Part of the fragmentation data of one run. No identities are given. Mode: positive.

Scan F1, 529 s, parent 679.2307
Big peaks, over 30%:
62.929, 64.927, 89.059
Mid-size peaks, 5 to 30%:
73.028, 72.936, 84.959, 77.038, 133.085, 87.043, 80.051, 91.054, 71.085, 69.069, 60.080, 70.065, 67.053, 79.054, 214.916, 71.928
Small peaks, up to 5%:
65.038, 95.086, 93.069, 81.069, 73.066, 184.072, 71.047, 123.080, 140.917, 105.068, 109.063, 72.081, 112.899, 120.079, 94.064, 85.100, 172.862

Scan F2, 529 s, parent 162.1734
Big peaks, over 30%:
62.928, 64.926, 89.059
Mid-size peaks, 5 to 30%:
84.959, 72.937, 133.085, 87.044, 77.038, 79.053, 81.069, 67.053, 73.028, 70.065, 71.049, 71.929
Small peaks, up to 5%:
71.086, 65.038, 69.069, 93.068, 91.054, 95.085, 80.050, 128.871, 83.050, 60.081, 156.888, 73.064, 102.066, 105.068, 140.918, 67.042, 107.083, 85.100, 95.049, 97.065, 113.059

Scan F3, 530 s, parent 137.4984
Big peaks, over 30%:
62.928, 64.927
Mid-size peaks, 5 to 30%:
89.059, 72.937, 84.959, 91.054, 70.065, 133.085, 71.928, 77.039, 73.028, 71.085, 79.054, 60.080, 87.044
Small peaks, up to 5%:
80.052, 67.054, 65.038, 81.069, 95.085, 102.067, 71.048, 83.049, 128.870, 83.086, 73.064, 69.069, 94.063, 115.076, 112.899, 100.932, 124.082, 85.100, 101.059, 115.054

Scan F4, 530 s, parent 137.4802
Big peaks, over 30%:
62.928, 64.927
Mid-size peaks, 5 to 30%:
89.059, 84.959, 72.936, 133.084, 77.038, 71.929, 73.028, 70.065, 69.069, 91.054, 87.043, 67.054, 81.069, 71.085, 95.084
Small peaks, up to 5%:
60.081, 79.053, 73.064, 71.048, 128.870, 112.899, 106.062, 65.038, 102.068, 105.069, 80.051, 60.044, 85.099, 131.070, 83.049, 68.050, 119.081

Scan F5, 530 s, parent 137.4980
Big peaks, over 30%:
62.928, 64.927, 89.059
Mid-size peaks, 5 to 30%:
84.959, 72.936, 77.038, 87.043, 73.028, 91.054, 133.085, 73.063, 67.053, 80.053
Small peaks, up to 5%:
71.085, 71.929, 79.054, 69.069, 60.080, 106.066, 81.069, 83.047, 70.065, 95.084, 128.871, 93.069, 83.085, 65.038, 105.069, 112.899, 107.083, 84.080, 120.080, 109.100

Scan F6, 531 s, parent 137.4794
Big peaks, over 30%:
62.929, 64.926
Mid-size peaks, 5 to 30%:
89.059, 84.959, 72.936, 73.028, 87.043, 77.038, 133.085, 71.929, 91.053, 80.053, 70.065
Small peaks, up to 5%:
102.066, 60.080, 67.054, 71.048, 69.070, 81.069, 79.054, 95.084, 71.085, 107.084, 73.063, 83.049, 88.075, 128.871, 93.069, 90.977, 65.039, 90.063, 105.069, 127.864, 72.080, 84.080, 67.934

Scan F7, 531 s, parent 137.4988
Big peaks, over 30%:
62.928, 64.927
Mid-size peaks, 5 to 30%:
89.060, 84.959, 72.936, 77.038, 133.085, 73.028, 87.044, 70.064, 91.054, 80.053, 79.054
Small peaks, up to 5%:
71.929, 69.069, 95.083, 81.070, 60.080, 112.899, 65.038, 71.049, 115.052, 102.068, 123.080, 73.065, 107.084, 132.078, 93.069, 82.064, 67.053

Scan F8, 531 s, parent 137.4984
Big peaks, over 30%:
62.929, 64.927, 89.059
Mid-size peaks, 5 to 30%:
84.959, 72.937, 67.053, 73.028, 87.043, 133.085, 77.038, 79.054, 70.064, 91.054, 81.069, 69.069, 71.085
Small peaks, up to 5%:
71.928, 112.898, 71.049, 85.100, 65.037, 115.053, 102.067, 60.080, 107.084, 96.927, 93.069, 73.063, 82.064, 128.870, 123.080, 117.089, 106.066, 90.062, 121.098, 68.055

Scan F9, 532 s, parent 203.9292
Big peaks, over 30%:
62.928, 64.927
Mid-size peaks, 5 to 30%:
89.059, 84.959, 72.937, 73.028, 77.038, 87.044, 79.053, 133.086, 70.064, 67.054
Small peaks, up to 5%:
71.049, 140.916, 91.054, 69.069, 81.069, 80.052, 159.064, 156.888, 71.928, 65.038, 71.085, 83.049, 112.899, 128.871, 102.066, 83.084, 96.928, 95.049, 60.080, 109.074, 73.065, 93.068, 60.044, 95.085

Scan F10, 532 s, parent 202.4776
Big peaks, over 30%:
62.929, 64.926, 89.059
Mid-size peaks, 5 to 30%:
84.959, 72.937, 87.044, 73.028, 71.928, 77.038, 133.085, 71.049, 91.054, 69.069, 67.053
Small peaks, up to 5%:
79.052, 70.064, 112.898, 81.070, 107.084, 80.054, 93.068, 71.085, 156.887, 140.916, 65.038, 88.075, 184.074, 95.086, 73.064, 159.065, 60.082, 128.870, 131.070, 94.063, 97.065, 83.048

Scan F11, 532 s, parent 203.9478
Big peaks, over 30%:
62.929, 64.927
Mid-size peaks, 5 to 30%:
89.059, 84.959, 72.937, 87.043, 77.038, 73.028, 71.929, 133.084, 79.054
Small peaks, up to 5%:
71.085, 91.054, 140.916, 81.069, 80.052, 128.870, 156.888, 69.069, 67.055, 94.063, 70.065, 71.048, 73.064, 170.926, 93.066, 84.080, 112.898, 60.081, 95.085, 107.085, 88.074, 65.039, 177.111

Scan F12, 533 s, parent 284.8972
Big peaks, over 30%:
62.929, 64.927
Mid-size peaks, 5 to 30%:
89.059, 84.959, 72.937, 214.917, 77.038, 87.043, 73.028, 91.053, 80.052, 140.916, 79.054, 133.085, 67.053
Small peaks, up to 5%:
81.068, 112.899, 71.929, 60.080, 70.065, 95.084, 71.085, 82.067, 73.064, 83.048, 128.873, 71.048, 69.069, 156.887, 163.857, 65.038, 124.081, 159.065, 172.860, 83.081, 94.065

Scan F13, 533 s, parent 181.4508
Big peaks, over 30%:
62.929, 64.927
Mid-size peaks, 5 to 30%:
89.059, 72.936, 84.959, 77.038, 87.043, 70.065, 133.085, 73.028, 79.054, 71.928, 140.916, 81.068, 80.050, 91.054, 67.054
Small peaks, up to 5%:
65.037, 123.081, 83.048, 71.085, 95.083, 83.085, 93.066, 71.049, 69.070, 102.068, 172.861, 60.081, 109.100, 97.064, 128.870, 112.900, 156.887, 73.063, 95.061

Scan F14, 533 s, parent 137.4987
Big peaks, over 30%:
62.929, 64.927
Mid-size peaks, 5 to 30%:
89.059, 72.936, 84.959, 87.044, 77.038, 73.028, 133.085, 79.053, 71.929, 67.054, 91.054, 80.052, 73.064
Small peaks, up to 5%:
70.065, 65.038, 71.048, 112.899, 81.069, 69.069, 95.084, 90.061, 105.070, 83.050, 93.056, 60.081

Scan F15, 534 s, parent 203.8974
Big peaks, over 30%:
62.927, 64.925
Mid-size peaks, 5 to 30%:
89.057, 84.957, 77.036, 72.935, 87.042, 133.082, 70.064, 73.027, 91.052, 71.927, 81.068
Small peaks, up to 5%:
67.053, 79.052, 112.896, 80.051, 140.914, 93.067, 65.037, 73.063, 170.923, 96.924, 95.056, 156.886, 71.084, 113.056, 94.062, 184.067, 100.929, 67.933, 69.068

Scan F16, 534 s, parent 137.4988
Big peaks, over 30%:
62.929, 64.927, 89.059
Mid-size peaks, 5 to 30%:
72.936, 84.959, 91.054, 73.029, 77.038, 87.044, 71.929, 71.049, 133.084, 79.054, 80.053
Small peaks, up to 5%:
81.068, 102.066, 70.065, 71.086, 67.053, 69.069, 134.092, 60.081, 112.899, 65.038, 95.084, 106.064, 88.075

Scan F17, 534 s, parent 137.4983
Big peaks, over 30%:
62.928, 64.927
Mid-size peaks, 5 to 30%:
89.059, 84.959, 72.936, 77.038, 87.044, 71.928, 133.084, 73.027, 67.053, 70.064
Small peaks, up to 5%:
81.068, 71.049, 71.084, 80.050, 128.872, 91.054, 73.063, 65.038, 79.053, 95.084, 69.069, 94.064, 112.899, 107.071, 93.063, 119.083, 60.080

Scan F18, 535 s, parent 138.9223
Big peaks, over 30%:
62.929, 64.927
Mid-size peaks, 5 to 30%:
89.059, 72.937, 84.959, 77.038, 91.053, 73.028, 87.044, 67.054, 71.929, 133.085
Small peaks, up to 5%:
70.064, 81.069, 79.054, 80.050, 71.049, 93.069, 73.065, 71.085, 65.037, 68.048, 112.899, 107.085, 90.976, 95.084, 99.043, 67.934, 67.041, 81.051

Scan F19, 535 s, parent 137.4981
Big peaks, over 30%:
62.928, 64.927
Mid-size peaks, 5 to 30%:
89.059, 84.959, 72.936, 87.043, 77.038, 133.086, 73.029, 67.053, 71.929, 70.065, 80.052
Small peaks, up to 5%:
79.053, 65.039, 71.048, 91.054, 99.043, 102.066, 96.926, 128.869, 97.064, 90.064, 107.083, 95.085, 60.080, 93.068, 106.064, 112.900, 83.050, 67.933

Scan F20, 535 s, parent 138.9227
Big peaks, over 30%:
62.929, 64.927
Mid-size peaks, 5 to 30%:
89.059, 84.959, 77.038, 87.043, 73.027, 72.936, 79.053, 133.084, 91.054, 70.065, 71.929, 65.038
Small peaks, up to 5%:
73.063, 80.052, 71.049, 67.054, 81.070, 83.049, 93.069, 69.069, 124.081, 102.091, 106.065, 72.081, 112.900

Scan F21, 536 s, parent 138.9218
Big peaks, over 30%:
62.928, 64.926
Mid-size peaks, 5 to 30%:
89.059, 72.937, 84.959, 87.043, 67.054, 71.929, 91.054, 79.054, 133.085, 77.038, 65.037, 81.069, 73.028, 80.050, 95.085
Small peaks, up to 5%:
71.085, 70.065, 71.048, 112.898, 109.073, 90.976, 128.870, 107.084, 92.049, 107.048

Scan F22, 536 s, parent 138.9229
Big peaks, over 30%:
62.928, 64.927
Mid-size peaks, 5 to 30%:
89.059, 84.959, 77.038, 72.936, 71.929, 73.028, 91.054, 87.043, 67.054, 70.064, 133.084, 79.054
Small peaks, up to 5%:
65.038, 106.064, 81.070, 94.064, 105.070, 93.067, 71.085, 69.069, 82.064, 80.053, 96.926

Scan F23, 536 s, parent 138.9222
Big peaks, over 30%:
62.929, 64.927
Mid-size peaks, 5 to 30%:
89.059, 72.936, 84.959, 73.028, 77.038, 87.043, 67.053
Small peaks, up to 5%:
71.048, 133.084, 70.065, 71.929, 79.054, 65.038, 80.050, 81.070, 91.052, 106.064, 109.065, 69.069, 95.084, 67.041

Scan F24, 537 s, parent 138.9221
Big peaks, over 30%:
62.929, 64.927
Mid-size peaks, 5 to 30%:
89.059, 84.959, 77.038, 72.936, 87.043, 73.028, 70.065, 91.054, 67.054, 71.928
Small peaks, up to 5%:
71.048, 80.052, 81.069, 65.038, 99.043, 106.065, 68.048, 97.064, 133.086, 71.086, 93.069, 69.069

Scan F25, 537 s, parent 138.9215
Big peaks, over 30%:
62.928, 64.926
Mid-size peaks, 5 to 30%:
89.059, 77.038, 84.959, 72.937, 133.085, 91.054, 73.028, 87.044, 80.051, 71.929
Small peaks, up to 5%:
69.069, 67.053, 65.037, 70.066, 95.084, 71.086, 71.047, 112.897, 105.069, 84.079, 81.069, 79.053, 93.056, 94.064

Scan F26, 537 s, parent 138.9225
Big peaks, over 30%:
62.928, 64.927
Mid-size peaks, 5 to 30%:
89.060, 72.937, 84.959, 77.038, 71.928, 87.043, 91.054, 73.028, 133.084, 80.050, 79.053
Small peaks, up to 5%:
70.064, 65.037, 67.053, 94.063, 95.085, 81.068, 69.069, 67.934, 105.068, 95.049

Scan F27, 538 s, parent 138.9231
Big peaks, over 30%:
62.928, 64.927
Mid-size peaks, 5 to 30%:
89.059, 72.937, 87.044, 84.959, 77.038, 67.053, 79.054, 73.028, 91.053, 81.069
Small peaks, up to 5%:
70.064, 71.928, 65.038, 80.051, 133.085, 94.064, 102.090, 90.976, 71.048, 71.084, 107.072, 109.100, 82.065, 112.898

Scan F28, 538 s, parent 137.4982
Big peaks, over 30%:
62.928, 64.927
Mid-size peaks, 5 to 30%:
89.059, 77.038, 72.937, 84.959, 71.929, 91.054, 87.044, 79.053
Small peaks, up to 5%:
70.065, 67.053, 112.898, 80.050, 69.069, 71.049, 105.068, 65.037, 106.065, 81.069, 60.080, 73.028

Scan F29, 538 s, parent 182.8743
Big peaks, over 30%:
62.929, 64.927
Mid-size peaks, 5 to 30%:
89.059, 72.937, 84.959, 77.038, 73.028, 91.053, 67.054, 71.929, 87.043
Small peaks, up to 5%:
79.054, 90.975, 70.064, 133.084, 156.889, 80.051, 65.038, 115.053, 67.933, 94.066, 81.069

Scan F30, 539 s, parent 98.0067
Big peaks, over 30%:
62.929, 64.927
Mid-size peaks, 5 to 30%:
89.059, 84.959, 77.038, 72.937, 91.053, 67.054, 81.068
Small peaks, up to 5%:
79.054, 71.929, 73.028, 87.044, 71.048, 90.975, 65.038, 73.064, 70.064, 85.028

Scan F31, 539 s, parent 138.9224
Big peaks, over 30%:
62.929, 64.927
Mid-size peaks, 5 to 30%:
89.059, 72.937, 77.038, 84.959, 67.054, 91.053, 70.066, 87.044, 80.050, 81.069
Small peaks, up to 5%:
79.054, 90.976, 71.929, 106.064, 65.038, 73.028, 71.048, 69.069, 112.899, 124.080, 93.069

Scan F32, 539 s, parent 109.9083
Big peaks, over 30%:
62.929, 64.927
Mid-size peaks, 5 to 30%:
89.058, 72.936, 79.054, 77.038, 84.958, 87.043, 71.929, 73.027
Small peaks, up to 5%:
67.054, 65.038, 70.064, 91.053, 94.064, 81.068, 71.050, 84.080, 69.069, 80.051, 97.065

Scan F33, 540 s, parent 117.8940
Big peaks, over 30%:
62.929, 64.927
Mid-size peaks, 5 to 30%:
89.059, 72.937, 77.038, 79.053, 87.043, 73.028, 91.053, 84.958
Small peaks, up to 5%:
71.928, 81.068, 69.068, 65.038, 93.056, 80.048, 93.068, 70.065, 90.976, 82.063

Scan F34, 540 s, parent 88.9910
Big peaks, over 30%:
62.928, 64.926
Mid-size peaks, 5 to 30%:
72.936, 77.038, 79.053, 67.053, 84.959, 70.064
Small peaks, up to 5%:
71.929, 69.069, 71.048, 65.038, 73.028, 80.049, 81.070

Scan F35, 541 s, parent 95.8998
Big peaks, over 30%:
62.928, 64.926
Mid-size peaks, 5 to 30%:
77.038, 89.059, 84.959, 72.936, 91.053, 67.055, 71.927
Small peaks, up to 5%:
87.044, 73.027, 70.066, 65.037, 79.054, 93.069, 71.084, 82.065, 81.071

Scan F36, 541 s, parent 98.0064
Big peaks, over 30%:
62.928, 64.927
Mid-size peaks, 5 to 30%:
77.039, 79.053, 84.959, 72.937, 89.058, 71.928, 91.054, 67.053
Small peaks, up to 5%:
70.064, 65.037, 90.975, 71.049, 67.934, 73.027, 84.081, 93.057, 81.070

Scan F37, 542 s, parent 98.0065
Big peaks, over 30%:
62.929, 64.927
Mid-size peaks, 5 to 30%:
77.038, 89.059, 72.936, 84.958, 91.054, 67.053, 73.028, 79.054, 65.037
Small peaks, up to 5%:
90.976, 71.928, 80.052, 81.069, 87.044, 70.064, 67.934, 95.086

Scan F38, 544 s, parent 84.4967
Big peaks, over 30%:
62.928, 64.927
Mid-size peaks, 5 to 30%:
72.936, 77.038, 73.029
Small peaks, up to 5%:
79.054, 65.038, 67.935, 71.929, 67.054, 71.050

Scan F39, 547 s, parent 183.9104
Big peaks, over 30%:
62.928, 64.926
Mid-size peaks, 5 to 30%:
77.039, 89.059, 91.054, 72.937, 84.958, 67.053, 71.928, 67.934, 79.054
Small peaks, up to 5%:
90.976, 72.081, 73.028

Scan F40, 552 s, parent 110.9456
Big peaks, over 30%:
62.928, 64.926
Mid-size peaks, 5 to 30%:
77.038, 72.936, 90.976, 71.929, 89.060, 65.037, 79.053
Small peaks, up to 5%:
67.054, 84.959, 91.053

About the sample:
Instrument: 6540 Q-TOF LC/MS
Preparation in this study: Purified toxin standards analysed by reverse-phase LC-MS/MS on an Agilent 6540 Q-TOF.
Sample: material: azaspiracid AZA-8; run type: standard
Project: MetaboLights MTBLS599 - GNPS Marine toxins spectral database for dereplication purpose
